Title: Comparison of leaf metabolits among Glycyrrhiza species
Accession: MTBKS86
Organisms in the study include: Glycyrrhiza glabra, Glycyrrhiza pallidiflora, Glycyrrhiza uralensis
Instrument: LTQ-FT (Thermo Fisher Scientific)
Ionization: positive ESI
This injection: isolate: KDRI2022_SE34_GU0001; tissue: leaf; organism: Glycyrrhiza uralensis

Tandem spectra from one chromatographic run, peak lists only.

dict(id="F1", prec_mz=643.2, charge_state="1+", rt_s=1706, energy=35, mz=np.array([625.1, 599.3, 481.1, 523.2, 607.1, 319.2, 581.2, 377.3, 557.3, 395.2, 553.3, 453.2, 478.2, 505.2]), i=np.array([100, 23, 11, 9, 8, 4, 3, 3, 3, 3, 3, 2, 2, 2]))

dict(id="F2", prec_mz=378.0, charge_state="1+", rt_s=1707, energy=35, mz=np.array([310.0]), i=np.array([100]))

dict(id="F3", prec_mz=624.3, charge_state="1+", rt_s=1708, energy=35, mz=np.array([606.3, 412.2, 592.3, 607.3, 411.4, 413.4, 448.2, 615.4, 462.4, 380.3, 602.5, 580.4, 438.0, 594.0, 588.2, 195.2, 394.7, 433.2, 566.9, 536.6, 476.4, 582.7]), i=np.array([100, 86, 41, 41, 38, 30, 28, 25, 22, 16, 16, 15, 14, 14, 12, 11, 11, 11, 10, 10, 9, 9]))

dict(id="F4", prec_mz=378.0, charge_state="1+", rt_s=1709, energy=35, mz=np.array([310.0]), i=np.array([100]))

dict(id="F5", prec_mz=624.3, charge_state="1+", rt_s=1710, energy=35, mz=np.array([606.3, 412.3, 462.0, 592.4, 448.2, 411.4, 438.2, 607.3, 413.4, 580.2, 486.9, 543.1, 379.6, 538.7, 533.6, 579.2, 455.3, 442.1, 614.7, 596.4, 566.8, 189.2]), i=np.array([100, 83, 60, 44, 41, 32, 24, 23, 21, 14, 13, 11, 11, 11, 11, 10, 10, 10, 9, 9, 9, 8]))

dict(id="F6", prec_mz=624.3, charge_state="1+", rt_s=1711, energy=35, mz=np.array([412.3, 606.2, 411.3, 448.3, 462.3, 447.1, 461.3, 438.0, 607.3, 593.4, 209.2, 592.3, 601.9, 380.3, 578.8, 413.3, 543.1, 574.2, 615.9, 580.3, 455.4, 189.3]), i=np.array([100, 64, 44, 40, 36, 23, 18, 17, 17, 15, 14, 13, 12, 12, 11, 10, 10, 10, 9, 9, 9, 8]))

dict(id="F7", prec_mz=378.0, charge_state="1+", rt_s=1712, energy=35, mz=np.array([310.0]), i=np.array([100]))

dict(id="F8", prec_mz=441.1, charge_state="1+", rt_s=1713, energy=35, mz=np.array([193.1, 355.0]), i=np.array([100, 9]))

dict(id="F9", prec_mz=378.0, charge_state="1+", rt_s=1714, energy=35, mz=np.array([310.0]), i=np.array([100]))

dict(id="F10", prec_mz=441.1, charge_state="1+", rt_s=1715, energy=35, mz=np.array([193.1, 355.0]), i=np.array([100, 9]))

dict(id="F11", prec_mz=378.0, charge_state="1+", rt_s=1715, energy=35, mz=np.array([310.0]), i=np.array([100]))

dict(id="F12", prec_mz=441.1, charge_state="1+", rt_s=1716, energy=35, mz=np.array([193.1, 355.1]), i=np.array([100, 10]))

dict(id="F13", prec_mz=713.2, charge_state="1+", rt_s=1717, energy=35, mz=np.array([303.1, 465.1, 551.1, 345.2, 447.2, 550.5, 695.1, 533.1]), i=np.array([100, 36, 27, 5, 4, 2, 2, 2]))

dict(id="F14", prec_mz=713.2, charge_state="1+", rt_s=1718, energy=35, mz=np.array([303.1, 465.0, 551.0, 345.1, 447.1, 695.1]), i=np.array([100, 38, 30, 5, 4, 3]))

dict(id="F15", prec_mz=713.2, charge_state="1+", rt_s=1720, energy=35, mz=np.array([303.1, 465.1, 551.0, 345.1, 447.1]), i=np.array([100, 38, 27, 4, 4]))

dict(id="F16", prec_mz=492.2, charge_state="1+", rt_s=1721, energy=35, mz=np.array([209.1, 474.3, 457.1, 475.1, 227.1, 439.0, 330.3, 401.4, 448.3, 430.5, 257.4, 191.0, 464.2, 395.3, 421.2, 347.3, 167.1, 299.7, 431.4, 282.5, 449.5, 248.9]), i=np.array([100, 69, 46, 37, 35, 24, 16, 14, 14, 13, 13, 12, 11, 11, 10, 10, 9, 8, 8, 8, 8, 7]))

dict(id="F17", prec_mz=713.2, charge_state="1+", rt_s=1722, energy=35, mz=np.array([303.1, 465.1, 551.0, 345.1, 447.1, 533.1, 695.1]), i=np.array([100, 37, 28, 5, 3, 2, 2]))

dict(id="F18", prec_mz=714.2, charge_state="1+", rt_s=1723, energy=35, mz=np.array([303.1, 465.1, 304.1, 551.0, 466.2, 552.2, 345.1, 447.1, 695.1, 696.0, 448.2, 346.2, 507.1, 533.1]), i=np.array([100, 37, 30, 21, 15, 13, 9, 6, 5, 5, 4, 3, 3, 2]))

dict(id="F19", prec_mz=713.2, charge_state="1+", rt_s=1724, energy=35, mz=np.array([303.1, 465.1, 551.0, 345.1, 447.1, 533.2]), i=np.array([100, 39, 27, 6, 4, 2]))

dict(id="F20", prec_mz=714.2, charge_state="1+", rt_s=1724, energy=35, mz=np.array([303.1, 304.1, 465.1, 466.1, 552.1, 551.0, 345.1, 447.1, 696.1, 346.2, 448.2, 695.1, 534.1]), i=np.array([100, 68, 37, 36, 27, 20, 10, 9, 8, 7, 7, 5, 3]))

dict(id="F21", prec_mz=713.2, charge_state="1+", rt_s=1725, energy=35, mz=np.array([303.1, 465.1, 551.0, 345.1, 447.1]), i=np.array([100, 39, 29, 5, 4]))

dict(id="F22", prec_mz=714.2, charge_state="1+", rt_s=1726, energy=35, mz=np.array([303.1, 304.2, 466.1, 552.0, 465.1, 551.0, 345.1, 346.1, 696.1, 448.2, 447.1, 695.1, 534.2, 533.0, 678.0, 508.1]), i=np.array([100, 73, 38, 35, 29, 20, 10, 9, 7, 6, 5, 4, 3, 2, 2, 2]))

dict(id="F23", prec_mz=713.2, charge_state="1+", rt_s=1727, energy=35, mz=np.array([303.1, 465.1, 551.0, 345.1, 447.1, 695.0, 533.1]), i=np.array([100, 38, 28, 5, 4, 2, 2]))

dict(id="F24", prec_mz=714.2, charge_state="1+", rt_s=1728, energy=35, mz=np.array([303.1, 304.1, 466.1, 552.2, 465.1, 551.1, 696.2, 346.1, 345.2, 448.2, 695.3, 447.2, 534.1, 285.2, 507.2, 678.0, 508.2, 553.7, 411.5]), i=np.array([100, 90, 52, 34, 23, 14, 14, 11, 10, 10, 7, 6, 4, 4, 4, 4, 3, 3, 2]))

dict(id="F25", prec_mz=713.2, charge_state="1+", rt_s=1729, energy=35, mz=np.array([303.1, 465.1, 551.0, 345.2, 447.1, 695.2]), i=np.array([100, 38, 28, 6, 4, 2]))

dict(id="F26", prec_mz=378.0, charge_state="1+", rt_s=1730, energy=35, mz=np.array([310.0]), i=np.array([100]))

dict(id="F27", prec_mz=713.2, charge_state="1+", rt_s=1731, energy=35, mz=np.array([303.1, 465.1, 551.1, 345.1, 447.0, 695.1]), i=np.array([100, 38, 29, 6, 4, 2]))

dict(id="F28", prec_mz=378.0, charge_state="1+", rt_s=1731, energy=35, mz=np.array([310.0]), i=np.array([100]))

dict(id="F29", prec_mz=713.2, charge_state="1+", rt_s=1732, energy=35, mz=np.array([303.1, 465.1, 551.0, 345.1, 447.2, 695.0]), i=np.array([100, 35, 25, 5, 3, 3]))

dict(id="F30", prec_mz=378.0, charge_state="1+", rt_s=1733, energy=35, mz=np.array([310.0]), i=np.array([100]))

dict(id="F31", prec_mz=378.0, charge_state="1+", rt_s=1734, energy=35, mz=np.array([310.0]), i=np.array([100]))

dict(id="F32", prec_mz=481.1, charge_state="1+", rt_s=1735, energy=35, mz=np.array([319.1, 463.1, 385.0]), i=np.array([100, 4, 2]))

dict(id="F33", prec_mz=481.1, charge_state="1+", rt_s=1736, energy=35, mz=np.array([319.1, 463.1]), i=np.array([100, 3]))

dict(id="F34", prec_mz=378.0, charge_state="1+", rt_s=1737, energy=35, mz=np.array([310.0]), i=np.array([100]))

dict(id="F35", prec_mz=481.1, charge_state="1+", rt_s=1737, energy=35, mz=np.array([319.1, 463.1]), i=np.array([100, 2]))

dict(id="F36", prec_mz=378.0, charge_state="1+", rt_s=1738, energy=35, mz=np.array([310.0]), i=np.array([100]))

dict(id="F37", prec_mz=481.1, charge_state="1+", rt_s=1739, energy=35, mz=np.array([319.1]), i=np.array([100]))

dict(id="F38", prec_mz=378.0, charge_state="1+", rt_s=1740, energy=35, mz=np.array([310.0]), i=np.array([100]))

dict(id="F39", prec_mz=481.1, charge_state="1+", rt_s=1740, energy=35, mz=np.array([319.1]), i=np.array([100]))

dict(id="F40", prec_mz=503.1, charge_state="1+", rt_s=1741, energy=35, mz=np.array([341.0, 185.1, 485.1, 413.1]), i=np.array([100, 20, 5, 3]))

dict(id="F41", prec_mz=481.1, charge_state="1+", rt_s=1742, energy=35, mz=np.array([319.1]), i=np.array([100]))

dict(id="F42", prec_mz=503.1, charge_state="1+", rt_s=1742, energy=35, mz=np.array([341.0, 185.1, 485.2, 413.1]), i=np.array([100, 20, 3, 3]))

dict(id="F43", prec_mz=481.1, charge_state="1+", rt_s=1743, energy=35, mz=np.array([319.1]), i=np.array([100]))

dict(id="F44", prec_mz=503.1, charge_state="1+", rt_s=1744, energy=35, mz=np.array([341.1, 185.1, 485.3, 413.1, 475.3]), i=np.array([100, 18, 4, 4, 2]))

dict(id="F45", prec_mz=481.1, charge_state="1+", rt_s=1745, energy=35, mz=np.array([319.1]), i=np.array([100]))

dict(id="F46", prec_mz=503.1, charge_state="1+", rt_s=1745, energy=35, mz=np.array([341.0, 185.1, 485.1, 413.2]), i=np.array([100, 21, 4, 2]))

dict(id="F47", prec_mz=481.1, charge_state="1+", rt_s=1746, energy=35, mz=np.array([319.1]), i=np.array([100]))

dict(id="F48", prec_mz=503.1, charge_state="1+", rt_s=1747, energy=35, mz=np.array([341.0, 185.2, 485.2, 413.1]), i=np.array([100, 20, 3, 2]))

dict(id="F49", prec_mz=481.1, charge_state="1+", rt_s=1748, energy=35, mz=np.array([319.1]), i=np.array([100]))

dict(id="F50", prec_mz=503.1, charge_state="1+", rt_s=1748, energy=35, mz=np.array([341.0, 185.0, 413.2, 485.1]), i=np.array([100, 22, 4, 3]))

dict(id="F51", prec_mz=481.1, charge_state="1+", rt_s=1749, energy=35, mz=np.array([319.1]), i=np.array([100]))

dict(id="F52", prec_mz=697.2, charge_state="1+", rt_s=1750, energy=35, mz=np.array([287.1, 449.1, 535.1, 329.1, 431.2]), i=np.array([100, 33, 11, 4, 3]))

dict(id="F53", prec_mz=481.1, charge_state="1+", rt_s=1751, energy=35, mz=np.array([319.1]), i=np.array([100]))

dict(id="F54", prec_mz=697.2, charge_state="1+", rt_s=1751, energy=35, mz=np.array([287.1, 449.1, 535.1, 329.2, 431.2]), i=np.array([100, 34, 9, 4, 3]))

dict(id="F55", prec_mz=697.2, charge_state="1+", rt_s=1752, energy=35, mz=np.array([287.1, 449.1, 534.9, 329.1, 431.2]), i=np.array([100, 35, 11, 4, 3]))

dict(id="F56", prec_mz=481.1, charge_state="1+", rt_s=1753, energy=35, mz=np.array([319.1]), i=np.array([100]))

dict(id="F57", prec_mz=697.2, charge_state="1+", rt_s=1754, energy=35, mz=np.array([287.1, 449.1, 535.0, 329.1, 431.2]), i=np.array([100, 35, 11, 4, 3]))

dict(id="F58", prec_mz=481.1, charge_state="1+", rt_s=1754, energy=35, mz=np.array([319.1, 437.2, 463.0]), i=np.array([100, 4, 2]))

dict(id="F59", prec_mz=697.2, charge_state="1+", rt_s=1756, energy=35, mz=np.array([287.1, 449.1, 534.9, 329.1, 431.2]), i=np.array([100, 33, 11, 4, 3]))

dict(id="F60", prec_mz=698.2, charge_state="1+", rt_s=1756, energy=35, mz=np.array([287.1, 288.1, 450.1, 449.1, 536.1, 680.3, 432.2, 535.2, 330.1, 431.1, 329.2, 679.7, 518.1, 492.2, 666.2, 662.0]), i=np.array([100, 87, 53, 22, 16, 10, 7, 7, 6, 6, 6, 4, 3, 2, 2, 2]))

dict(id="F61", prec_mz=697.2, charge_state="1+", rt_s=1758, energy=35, mz=np.array([287.1, 449.1, 535.0, 329.1, 431.2, 679.0]), i=np.array([100, 34, 11, 4, 3, 2]))

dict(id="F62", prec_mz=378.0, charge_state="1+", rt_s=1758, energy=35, mz=np.array([310.0]), i=np.array([100]))

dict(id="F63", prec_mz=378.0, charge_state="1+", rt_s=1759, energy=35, mz=np.array([310.0]), i=np.array([100]))
